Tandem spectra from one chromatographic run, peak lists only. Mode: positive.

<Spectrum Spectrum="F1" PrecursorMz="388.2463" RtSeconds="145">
<mzs>89.0584 133.0845 177.1110 221.1387 265.1601 327.1982 371.2263 372.2313</mzs>
<intensities>5.3 13.3 9.4 2.9 2.4 2.3 100.0 23.0</intensities>
</Spectrum>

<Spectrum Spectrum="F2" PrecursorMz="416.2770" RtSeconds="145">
<mzs>107.0715 116.0707 117.0870 120.0643 133.0850 134.0937 160.1015 173.0926 177.1120 178.1166 195.1174 197.1292 204.1204 206.1378 221.1125 221.1427 228.1305 327.2112 329.8738 353.1725 359.1905 369.2342 370.2281 371.2271 372.1869 372.2276 373.2340 380.2426 386.2048 398.2372 398.2845 399.1859 399.2319 400.2370 414.1891 414.2646</mzs>
<intensities>3.2 4.3 2.7 5.1 24.5 2.8 4.9 2.2 15.1 3.5 4.2 4.1 3.5 3.6 3.2 4.2 3.6 3.1 3.1 3.7 3.5 4.8 4.8 100.0 3.4 22.9 2.7 2.6 6.6 32.4 3.1 9.0 12.2 3.7 2.1 2.4</intensities>
</Spectrum>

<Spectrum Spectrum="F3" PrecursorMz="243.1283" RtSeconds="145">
<mzs>121.0969 132.1020 133.1019 184.1720 197.1275 200.0424 207.1010 243.1323</mzs>
<intensities>15.3 63.4 26.6 14.7 37.9 9.8 11.8 100.0</intensities>
</Spectrum>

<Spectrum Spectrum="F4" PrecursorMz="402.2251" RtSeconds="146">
<mzs>90.0581 103.0365 121.0839 133.0845 134.0886 176.0997 177.1097 177.1231 191.0916 196.0708 196.0971 207.1145 221.1420 223.1431 235.1156 238.1362 254.2489 260.1350 271.0926 279.1335 313.1971 327.1988 330.6870 339.0585 339.1950 341.1282 351.1847 357.1935 367.1918 372.2151 384.2166 385.2061 386.2018 386.2603 388.1531 402.2283</mzs>
<intensities>8.2 21.4 6.1 24.2 7.5 6.3 7.1 7.7 6.0 6.9 10.6 4.3 7.4 4.4 13.5 4.3 5.1 3.8 7.0 9.8 8.3 7.2 5.5 8.4 7.3 4.7 3.8 4.5 12.6 5.5 9.5 100.0 15.9 5.1 3.9 37.1</intensities>
</Spectrum>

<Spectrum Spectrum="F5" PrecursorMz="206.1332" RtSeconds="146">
<mzs>117.1027 142.9633 163.9417 174.1164 177.1087 187.0862 188.1293 195.9786 206.1340</mzs>
<intensities>7.4 9.1 8.5 12.0 7.6 5.6 19.5 8.8 100.0</intensities>
</Spectrum>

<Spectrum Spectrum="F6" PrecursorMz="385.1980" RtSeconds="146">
<mzs>89.0556 103.0352 109.0604 131.0666 133.0800 177.1096 178.1185 183.0179 185.0858 207.1353 209.1649 219.1193 221.1385 228.1220 254.1257 265.1566 272.1645 279.1458 293.7258 307.1564 327.2042 339.1920 340.2559 341.2684 368.1615 368.2268 369.1920 369.2132 371.1830 371.2272 381.7305 383.1949 383.2941</mzs>
<intensities>4.0 3.9 4.4 2.4 6.0 7.9 4.2 2.1 2.2 2.1 7.9 2.8 4.6 2.2 3.3 2.9 3.0 2.3 4.3 3.1 5.0 3.3 13.0 3.8 3.1 11.0 2.4 2.9 6.9 100.0 2.1 2.7 3.1</intensities>
</Spectrum>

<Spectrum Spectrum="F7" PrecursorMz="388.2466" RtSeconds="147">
<mzs>89.0575 133.0844 177.1108 221.1385 283.1750 371.2264 372.2275 373.2274 388.2523</mzs>
<intensities>5.0 16.8 9.3 3.7 3.4 100.0 17.9 2.9 35.1</intensities>
</Spectrum>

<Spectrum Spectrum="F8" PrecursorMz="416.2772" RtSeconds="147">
<mzs>99.0455 103.0335 133.0821 163.0922 173.1084 177.1090 191.0803 228.1404 267.1787 309.1838 311.1876 322.7056 327.1971 328.0546 345.2201 353.1979 353.2455 358.1953 369.2381 370.2350 371.2277 371.2803 372.2327 373.2324 379.1773 398.2374 399.1929 399.2419 400.2329 414.2519</mzs>
<intensities>3.3 2.5 22.1 3.0 3.3 9.5 3.1 2.8 2.7 2.2 2.8 2.3 6.0 2.2 3.6 3.2 2.3 2.3 3.5 7.3 100.0 5.2 16.1 3.3 2.6 41.0 2.7 4.5 2.8 2.1</intensities>
</Spectrum>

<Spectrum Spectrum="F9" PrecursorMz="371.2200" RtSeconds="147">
<mzs>89.0577 90.0575 117.0881 133.0847 134.0939 145.1221 147.0626 177.1113 177.1528 200.0690 221.1354 239.1485 240.9003 242.0794 265.1585 277.0804 324.2054 327.1994 328.2126 354.1687 354.2149 355.1382 355.1878</mzs>
<intensities>28.6 7.1 2.5 100.0 5.9 6.6 3.4 55.5 5.4 5.5 9.1 10.3 8.6 5.5 8.2 4.7 3.9 31.9 8.3 4.3 5.1 4.1 3.6</intensities>
</Spectrum>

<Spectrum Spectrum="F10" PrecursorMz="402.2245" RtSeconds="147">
<mzs>103.0374 113.0566 133.0611 133.0858 147.0648 191.0917 222.9681 225.1169 235.1098 266.1699 283.1681 298.1147 315.0067 323.0110 341.1731 356.1939 360.2393 366.9846 367.1959 371.2289 383.0813 385.2038 386.1781 386.2196 400.2432 402.2287</mzs>
<intensities>22.5 6.1 6.5 9.9 8.8 10.7 4.4 8.7 8.5 5.5 4.4 2.7 5.9 5.7 5.9 5.0 7.0 3.9 8.5 4.2 2.2 100.0 3.3 17.6 7.4 40.3</intensities>
</Spectrum>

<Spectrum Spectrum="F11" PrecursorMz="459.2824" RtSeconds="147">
<mzs>120.0765 133.0850 160.0954 165.0949 174.1096 204.1198 220.1547 248.1515 258.9518 262.1632 263.1624 264.1704 277.0590 292.1755 306.1039 306.2082 336.2053 337.2127 350.2152 380.2187 393.2029 394.2457 398.2331 403.1266 407.9177 412.2462 412.2900 413.2536 414.2710 415.2703 424.2515 442.2621 443.1971 443.2625 457.2569 457.2726</mzs>
<intensities>2.6 3.5 12.3 3.9 3.5 20.5 2.6 11.1 2.8 9.0 3.1 4.3 2.8 22.9 3.7 5.9 15.4 6.1 2.5 2.7 3.7 6.6 2.5 3.3 3.8 15.5 3.2 5.1 4.9 3.3 5.7 100.0 4.0 12.5 2.5 3.5</intensities>
</Spectrum>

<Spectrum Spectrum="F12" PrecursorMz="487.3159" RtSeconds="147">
<mzs>110.0764 116.0673 132.0983 160.0989 161.1014 176.1297 177.1074 188.0692 213.0557 220.1523 228.1196 233.0732 234.1317 248.1469 278.1474 292.1715 311.0818 336.1996 340.2072 342.1544 353.9708 367.1252 371.0972 380.2311 393.2385 414.2671 416.9183 424.2563 442.1990 442.2621 443.2681 444.2587 445.2891 448.1894 454.2328 485.2245</mzs>
<intensities>6.3 4.5 13.7 16.2 14.3 5.5 7.2 9.6 9.3 9.8 5.6 4.0 9.9 16.9 7.0 25.9 5.1 20.3 8.3 7.9 4.9 7.6 6.9 7.6 7.5 9.2 7.2 14.5 10.4 100.0 18.7 6.3 4.9 7.1 4.7 7.0</intensities>
</Spectrum>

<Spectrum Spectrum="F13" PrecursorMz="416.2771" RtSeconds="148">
<mzs>89.0569 133.0842 177.1069 221.1392 228.1256 327.2086 370.2424 371.2264 372.2341 373.2308 398.2332 398.3017 399.1783 399.2444 416.2828</mzs>
<intensities>2.0 5.5 5.1 1.8 1.3 1.4 1.5 44.0 9.7 1.3 11.9 1.0 0.9 1.7 100.0</intensities>
</Spectrum>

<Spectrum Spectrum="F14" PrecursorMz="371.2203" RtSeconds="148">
<mzs>89.0575 90.0618 131.0657 133.0840 134.0873 135.0932 139.0437 175.0867 177.1101 178.1209 195.1224 202.1047 203.1102 221.1331 221.1558 222.1324 234.9733 239.1452 259.0923 263.1181 265.1609 266.1613 283.1720 284.1759 289.1223 307.1744 308.1622 317.0527 323.1496 324.1874 327.1943 347.1860 369.2267</mzs>
<intensities>21.3 3.6 2.0 100.0 21.6 2.5 3.5 3.5 51.5 3.8 2.5 2.2 2.1 5.0 4.5 2.5 2.1 11.7 2.7 3.3 3.4 3.6 5.7 2.8 2.6 3.3 3.4 2.9 2.5 2.5 13.8 2.7 2.8</intensities>
</Spectrum>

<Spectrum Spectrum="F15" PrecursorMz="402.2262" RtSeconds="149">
<mzs>87.0409 103.0358 103.0528 131.0692 133.0834 147.0610 175.0968 177.1105 191.0905 219.1194 235.1132 279.1410 283.1792 339.1951 367.1976 385.2052 386.2101 387.2258</mzs>
<intensities>3.0 15.3 3.0 2.6 14.2 4.6 4.5 9.6 3.5 2.4 9.0 4.1 2.3 3.5 5.7 100.0 9.8 2.8</intensities>
</Spectrum>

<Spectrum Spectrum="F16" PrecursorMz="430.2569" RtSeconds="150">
<mzs>87.0394 104.0467 119.0678 131.0621 132.0948 133.0888 169.1379 174.0901 177.1084 218.1330 226.1108 227.0933 228.1577 229.1152 239.0255 258.0368 263.1400 278.1360 289.9667 306.1787 327.2007 339.1870 361.1870 367.2002 385.1976 385.3373 386.1701 386.2051 388.9637 398.2347 412.2543 413.2497 430.2627</mzs>
<intensities>4.1 4.4 2.7 1.4 2.8 11.1 3.8 3.3 4.4 6.7 3.9 1.8 1.7 3.0 3.9 2.8 2.3 2.8 4.5 5.1 3.3 1.0 1.6 3.2 21.3 0.7 0.9 7.9 1.1 1.4 13.5 5.2 100.0</intensities>
</Spectrum>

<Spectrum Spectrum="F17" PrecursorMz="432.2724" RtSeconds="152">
<mzs>133.0848 134.0867 177.1098 221.1436 228.1183 283.1730 327.2020 413.2534 415.2530 416.2571 417.2593 418.2522 432.2787</mzs>
<intensities>14.5 2.6 11.7 5.2 3.1 2.7 3.0 2.2 100.0 20.6 5.2 2.2 74.6</intensities>
</Spectrum>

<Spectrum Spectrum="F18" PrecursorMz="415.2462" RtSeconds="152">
<mzs>89.0574 90.0605 103.0369 131.0679 133.0853 134.0876 134.1136 165.1121 171.1029 175.0919 177.1102 178.1153 184.0692 209.0457 220.9762 221.1390 228.1142 247.1188 250.1590 265.1700 268.9550 299.0342 304.1460 306.9877 314.0478 327.1976 338.2281 353.2125 354.1892 361.1362 368.2243 371.2088 372.2213 397.2662 401.1922 415.2506</mzs>
<intensities>17.6 4.4 2.8 2.9 52.0 5.8 2.5 3.2 4.6 1.9 35.6 5.1 2.0 3.3 1.5 17.0 3.1 1.9 2.8 5.9 3.8 2.1 3.1 3.0 3.1 4.8 3.3 1.8 2.0 1.5 2.1 4.9 2.7 3.0 2.0 100.0</intensities>
</Spectrum>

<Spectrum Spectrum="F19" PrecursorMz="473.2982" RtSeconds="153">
<mzs>130.0483 130.0844 130.0949 131.0511 146.0767 174.1099 175.0982 205.0401 206.1371 218.1315 234.1365 234.1561 259.9742 262.1644 263.1633 277.0470 306.1932 314.9857 322.1487 338.1305 344.1314 350.2155 351.2135 394.2407 410.8096 428.2500 429.2297 431.2521 438.2618 439.2571 453.2504 456.2473 456.2804 457.2453 457.2804 459.2505</mzs>
<intensities>7.8 8.3 9.1 11.2 7.6 19.2 8.3 10.6 9.8 32.0 7.7 10.4 8.2 7.7 12.3 7.3 42.9 8.7 8.2 7.3 7.7 36.7 13.9 10.7 7.3 23.8 8.1 9.7 12.4 7.8 9.2 47.6 100.0 12.7 23.8 10.0</intensities>
</Spectrum>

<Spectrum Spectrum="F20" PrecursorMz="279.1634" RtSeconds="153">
<mzs>86.0948 166.0857 192.0877 279.1660</mzs>
<intensities>100.0 23.7 25.6 69.9</intensities>
</Spectrum>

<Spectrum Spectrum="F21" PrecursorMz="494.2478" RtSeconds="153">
<mzs>189.0106 207.1420 226.1012 253.0974 256.8123 287.0799 289.1011 317.2189 350.9119 376.2143 417.9279 418.1980 420.2136 430.2012 440.1667 441.2685 447.7358 450.1441 467.2086 479.5829 492.1677 492.2470</mzs>
<intensities>29.5 33.2 29.5 38.3 18.1 47.7 8.8 37.8 36.8 31.6 24.9 18.7 33.7 26.9 31.1 52.8 22.8 38.3 27.5 67.9 35.8 100.0</intensities>
</Spectrum>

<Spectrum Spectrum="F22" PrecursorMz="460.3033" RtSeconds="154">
<mzs>103.0391 117.0933 133.0842 160.0911 175.1130 177.1098 179.1184 204.1138 206.0982 221.1370 221.1999 235.1189 251.1335 271.1367 301.1050 307.1972 327.2043 338.9402 357.2241 371.2014 371.2291 378.1155 396.2608 412.2624 414.2771 415.2532 416.2517 416.3987 417.2630 418.2736 425.2460 442.2629 443.1945 443.2658 444.2651 460.3089</mzs>
<intensities>1.4 1.7 5.6 0.9 1.0 5.4 1.3 2.1 0.9 1.0 0.9 1.5 0.9 0.8 0.9 0.8 3.2 0.8 0.9 0.9 2.0 1.0 1.1 1.1 3.2 31.4 6.0 1.0 0.9 0.8 0.9 13.1 1.1 3.1 1.3 100.0</intensities>
</Spectrum>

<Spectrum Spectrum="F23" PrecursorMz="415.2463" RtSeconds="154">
<mzs>87.0410 89.0661 89.0803 91.0732 130.0820 131.0734 133.0858 133.1390 134.0870 167.0804 177.1095 178.1183 205.1178 206.1181 219.1207 221.1381 222.9805 226.1030 239.1461 250.1673 255.1608 263.1415 265.1590 282.0505 283.1737 283.7733 309.1936 310.1887 351.2135 371.2204 371.2679 379.2386 396.2260 397.2418 398.2014 415.2518</mzs>
<intensities>1.8 6.0 3.1 2.4 2.4 2.8 30.3 2.4 3.8 2.0 35.8 4.6 2.0 2.7 3.2 10.2 2.5 1.5 2.5 1.8 2.1 1.3 2.5 1.7 3.4 1.3 1.5 1.1 2.6 7.0 1.4 1.8 3.1 2.3 2.0 100.0</intensities>
</Spectrum>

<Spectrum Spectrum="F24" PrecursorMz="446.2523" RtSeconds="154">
<mzs>87.0419 103.0340 103.0552 133.0856 140.0653 147.0690 177.1111 190.0463 207.1193 229.1050 236.0911 265.1533 266.0994 279.1400 291.8893 297.1548 298.1930 309.1914 321.1757 323.1714 324.1751 327.2029 341.1791 368.2507 384.2097 384.2380 385.1992 415.2578 419.7287 426.7875 428.7814 429.2329 429.3763 430.2435 443.2551 444.2864</mzs>
<intensities>9.8 19.5 2.7 27.9 7.1 11.7 20.8 10.7 5.4 5.4 8.3 4.6 4.2 5.0 3.9 4.2 3.9 5.3 5.3 8.5 6.3 4.8 7.7 6.6 5.4 5.2 4.6 3.9 2.8 4.5 2.6 100.0 3.2 23.8 5.0 4.6</intensities>
</Spectrum>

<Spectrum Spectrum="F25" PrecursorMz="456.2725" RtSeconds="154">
<mzs>130.0877 174.1084 218.1382 219.1423 222.8729 228.1192 231.0976 262.1656 263.1636 264.7693 289.0800 292.0277 306.1905 308.1956 317.1076 327.2016 350.1779 350.2134 351.2169 357.1510 394.2467 395.2444 397.2121 408.2212 409.9730 414.2758 415.2590 415.4022 416.2848 438.2765 440.2516 442.2657 453.2094 453.2790 454.2091 456.2789</mzs>
<intensities>10.3 33.8 40.9 9.8 6.5 6.5 10.4 80.4 18.2 6.2 7.8 9.1 93.1 9.0 6.6 6.4 8.3 55.5 8.8 9.5 13.5 6.7 5.0 7.6 11.4 11.7 31.0 8.3 8.5 24.1 5.1 40.2 16.8 5.8 10.3 100.0</intensities>
</Spectrum>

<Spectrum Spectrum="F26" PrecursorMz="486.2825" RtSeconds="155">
<mzs>146.0753 147.0610 160.0971 176.1254 177.1289 190.8450 195.0585 197.1357 204.1183 210.1410 228.1209 232.1169 248.1237 248.1506 290.1000 292.1697 332.0424 336.2018 342.1113 347.1913 355.0102 367.8539 370.2406 380.2209 396.2483 414.2514 424.2531 425.2757 442.2650 443.0042 444.2693 455.2672 458.2937 468.2772 472.2679 486.2898</mzs>
<intensities>4.8 6.6 14.5 5.1 6.4 5.9 5.0 4.5 24.7 5.0 6.7 5.2 4.8 22.2 5.5 16.4 6.1 14.2 4.8 4.8 5.5 4.6 4.2 19.7 5.4 7.8 13.3 4.6 24.6 4.4 9.3 5.5 17.9 6.3 10.6 100.0</intensities>
</Spectrum>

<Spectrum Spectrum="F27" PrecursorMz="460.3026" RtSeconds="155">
<mzs>89.0565 103.0295 133.0854 134.0406 134.0858 177.1093 221.1320 249.1533 262.1815 264.1696 265.1593 327.2027 371.2262 397.1873 415.2521 415.3214 416.2578 442.2612 442.3421 443.2037 443.2362 443.2804</mzs>
<intensities>5.8 2.5 25.6 2.1 2.3 11.8 2.2 2.6 2.3 4.1 4.7 4.4 4.5 2.2 100.0 2.4 16.5 22.4 2.2 5.0 2.8 4.2</intensities>
</Spectrum>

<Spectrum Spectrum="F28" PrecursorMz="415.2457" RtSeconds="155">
<mzs>87.0431 88.0461 89.0581 90.0665 131.0683 133.0844 134.0128 134.0897 136.1084 173.0763 175.1070 177.1094 177.1594 178.1143 195.1254 203.1136 209.0408 214.1138 219.1180 221.1319 222.1321 223.1520 265.1599 274.9873 283.1749 309.1848 310.1919 327.2014 353.2202 359.1083 371.2262 380.2326 398.2802</mzs>
<intensities>3.9 2.6 47.2 4.2 3.7 91.4 2.1 7.0 4.1 2.3 3.0 100.0 2.9 4.0 4.6 2.7 3.7 2.4 3.1 19.8 5.9 2.6 6.0 2.3 6.4 5.0 2.9 9.7 7.4 2.4 15.9 2.3 2.6</intensities>
</Spectrum>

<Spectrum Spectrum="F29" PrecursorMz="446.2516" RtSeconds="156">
<mzs>87.0426 89.0581 103.0357 104.0440 121.0856 131.0667 133.0826 175.0917 177.0985 191.0878 206.1438 214.9558 219.1167 219.2702 220.0680 239.0801 247.0895 253.1534 265.1645 295.1130 297.1452 297.9964 327.1892 339.2000 340.1902 341.1912 398.2233 411.2069 423.0691 429.2341 430.2325 431.2328 431.2607 443.2706 444.2751 446.2576</mzs>
<intensities>2.5 8.9 13.8 5.3 4.5 6.3 10.9 6.2 2.5 7.2 4.6 5.5 2.7 2.5 4.4 3.2 3.5 5.1 6.3 6.4 5.7 3.4 5.4 2.9 2.8 5.6 4.6 2.5 2.6 100.0 32.5 3.9 4.0 5.4 5.8 73.9</intensities>
</Spectrum>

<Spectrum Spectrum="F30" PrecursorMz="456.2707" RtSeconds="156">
<mzs>89.0550 131.0739 140.0648 174.1166 181.0689 218.1354 219.1354 255.1278 262.1627 262.2317 263.1696 264.1941 292.1754 306.1892 312.0710 313.0735 329.1357 350.2230 360.1111 371.2279 403.0395 405.2192 414.2492 415.2555 419.1693 440.2654 442.2177 442.2634 442.3763 443.2146 445.3829 453.2088 454.1752 454.2169 454.6616 456.2700</mzs>
<intensities>9.8 7.2 5.8 11.7 5.4 21.3 7.4 12.2 80.7 9.8 22.6 6.1 5.2 72.8 5.8 6.8 5.1 6.0 8.3 5.0 6.3 10.4 5.7 7.1 8.2 10.1 7.4 100.0 7.9 5.6 8.7 5.2 10.0 16.5 7.2 43.7</intensities>
</Spectrum>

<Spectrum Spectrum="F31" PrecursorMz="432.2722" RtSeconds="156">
<mzs>89.0573 103.0346 133.0851 177.1090 221.1325 228.1172 353.2115 371.2268 415.2517 416.2575 417.2586 430.2048</mzs>
<intensities>3.6 2.5 13.3 7.7 4.2 8.0 2.0 2.9 100.0 20.0 2.8 2.0</intensities>
</Spectrum>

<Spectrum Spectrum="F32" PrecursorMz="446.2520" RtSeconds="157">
<mzs>87.0447 89.0540 103.0370 103.0704 119.0654 121.0895 131.0674 133.0834 143.0849 147.0308 147.0684 163.0894 175.0925 177.1107 191.0964 192.0937 207.1260 220.1475 221.1311 232.9861 235.1170 265.1665 277.1398 279.1445 324.1777 327.2037 340.0215 341.1771 411.2231 415.2506 428.2438 429.2330 429.2878 430.2343 431.2307 444.2775</mzs>
<intensities>2.7 2.6 29.4 4.6 2.6 2.7 5.6 23.0 2.6 3.2 4.4 2.3 5.6 13.6 4.0 2.3 3.9 4.3 7.0 2.2 5.1 5.0 3.3 3.0 2.4 2.7 2.2 3.5 6.5 2.2 2.8 100.0 3.3 17.6 4.2 2.2</intensities>
</Spectrum>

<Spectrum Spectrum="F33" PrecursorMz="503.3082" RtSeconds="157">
<mzs>176.1190 204.1201 220.1503 248.1490 249.1524 292.1758 336.1984 380.2234 424.2448 458.2939 468.2787 469.1723 469.2850 486.2873 487.2943 488.3008</mzs>
<intensities>2.0 11.2 2.1 23.1 2.5 20.1 8.6 8.9 2.7 9.9 3.8 2.0 3.0 100.0 25.2 3.3</intensities>
</Spectrum>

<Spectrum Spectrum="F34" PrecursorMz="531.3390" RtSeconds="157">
<mzs>133.0851 160.0958 186.0839 187.1244 190.1085 204.1194 210.1272 214.9648 220.1498 234.1358 235.1316 248.1471 262.1338 269.1573 278.1563 292.1739 293.1770 322.1862 322.1995 336.1936 337.2126 367.2121 380.2468 384.3311 424.2684 425.2532 431.0638 458.2981 463.0786 468.2806 473.2346 486.2862 487.2914 515.2568 516.3046 517.3040</mzs>
<intensities>4.8 14.4 4.8 4.9 9.4 21.7 4.6 5.2 9.3 9.1 6.5 51.7 5.6 6.2 5.0 39.7 9.1 5.4 6.8 21.4 5.9 7.1 5.2 8.7 4.8 5.0 7.6 9.8 4.6 13.9 4.3 100.0 66.0 8.2 49.3 10.2</intensities>
</Spectrum>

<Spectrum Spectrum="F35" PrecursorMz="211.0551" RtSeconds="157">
<mzs>105.0287 133.1010 149.0198 149.0608 150.0208 184.1537 195.0971</mzs>
<intensities>12.7 10.2 100.0 17.8 18.6 16.3 11.3</intensities>
</Spectrum>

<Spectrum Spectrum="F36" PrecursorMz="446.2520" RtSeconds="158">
<mzs>89.0569 103.0340 133.0849 148.0665 163.0890 177.1029 191.0909 219.1131 222.0206 235.1222 236.1592 240.9879 265.1715 266.1664 270.1931 279.1461 298.1335 307.1751 324.1694 327.2013 338.9407 341.1909 342.1978 356.8455 363.0511 363.9585 383.2107 385.2175 392.2184 409.0903 429.2298 429.3107 430.2372 431.2382 444.0013 444.2112</mzs>
<intensities>6.2 6.0 8.4 3.2 4.5 4.4 8.1 3.5 2.9 4.4 3.6 2.9 5.0 3.2 3.4 4.1 4.4 2.8 4.5 3.1 3.7 5.2 3.8 4.3 2.8 3.0 6.2 3.9 2.9 4.8 100.0 3.0 32.9 3.7 3.2 2.8</intensities>
</Spectrum>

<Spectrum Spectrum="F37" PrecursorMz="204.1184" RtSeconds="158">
<mzs>95.0468 157.0522 158.1168 158.8018 159.1257 186.1025 186.1482 186.9645 188.1262 204.1215</mzs>
<intensities>11.6 8.2 100.0 3.0 14.6 8.5 10.7 14.4 14.5 76.4</intensities>
</Spectrum>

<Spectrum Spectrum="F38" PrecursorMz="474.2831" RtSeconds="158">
<mzs>86.0550 103.0412 133.0830 133.9446 175.0915 177.1077 191.0882 211.1383 221.1384 226.1007 227.0942 231.1296 268.0680 271.1107 272.1108 276.1898 301.0909 309.9234 313.1351 337.1072 350.2266 353.2247 365.1253 373.7855 383.2262 385.2171 397.2417 423.1984 426.2638 429.2268 456.2821 457.2766 459.2823 474.2848</mzs>
<intensities>3.6 11.7 8.0 10.1 8.7 11.4 7.6 10.0 5.6 8.6 6.7 10.0 10.4 12.5 6.2 8.3 7.3 7.5 7.3 7.8 6.4 10.3 4.7 3.2 7.6 8.7 10.6 7.7 4.6 8.0 48.6 7.5 100.0 37.2</intensities>
</Spectrum>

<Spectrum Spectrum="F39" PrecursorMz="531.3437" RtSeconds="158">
<mzs>84.0446 102.0605 177.1010 186.1583 193.0797 206.1313 234.1461 243.9798 248.1491 256.0350 262.1378 267.9980 277.1218 278.1684 283.1712 292.1732 299.1709 319.0040 322.1794 336.1833 366.2017 371.2278 378.8460 421.0593 450.0418 462.2366 482.2584 486.2505 486.2931 496.2880 497.2822 511.2555 515.3083 516.3010 517.3046 529.2173</mzs>
<intensities>19.3 13.5 17.8 14.7 11.8 15.4 15.4 11.2 23.0 9.6 14.7 12.0 24.7 9.5 11.6 18.2 13.7 10.2 20.7 8.5 16.8 13.1 13.3 12.0 14.9 15.6 11.0 14.5 100.0 15.1 10.2 7.5 9.5 58.7 35.3 7.9</intensities>
</Spectrum>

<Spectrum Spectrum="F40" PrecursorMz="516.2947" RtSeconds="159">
<mzs>102.0606 130.0906 174.1057 177.1110 218.1354 262.1633 263.1627 278.1487 287.1698 292.1787 297.2014 306.1894 309.1714 311.1265 322.1824 327.2091 330.0926 350.2159 366.1966 393.1521 394.2276 394.2729 395.2437 399.2522 423.1697 427.1078 438.2611 439.2709 454.2611 482.2948 485.0638 499.2739 500.3059 501.3045 502.3115 514.3176</mzs>
<intensities>10.3 8.2 14.5 12.5 43.1 26.3 6.0 5.9 7.7 8.9 6.2 16.6 6.8 7.7 6.8 6.9 5.7 32.5 8.4 8.2 13.6 14.0 13.2 8.8 8.8 5.6 7.7 10.1 6.9 19.3 9.4 7.5 100.0 30.6 10.5 11.6</intensities>
</Spectrum>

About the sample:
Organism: Homo sapiens
Mass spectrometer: maXis
Preparation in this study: Skin swab extracts analysed by LC-MS/MS on a maXis qTOF instrument.
Run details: material: skin swab extract
Title: skin swabs
Repository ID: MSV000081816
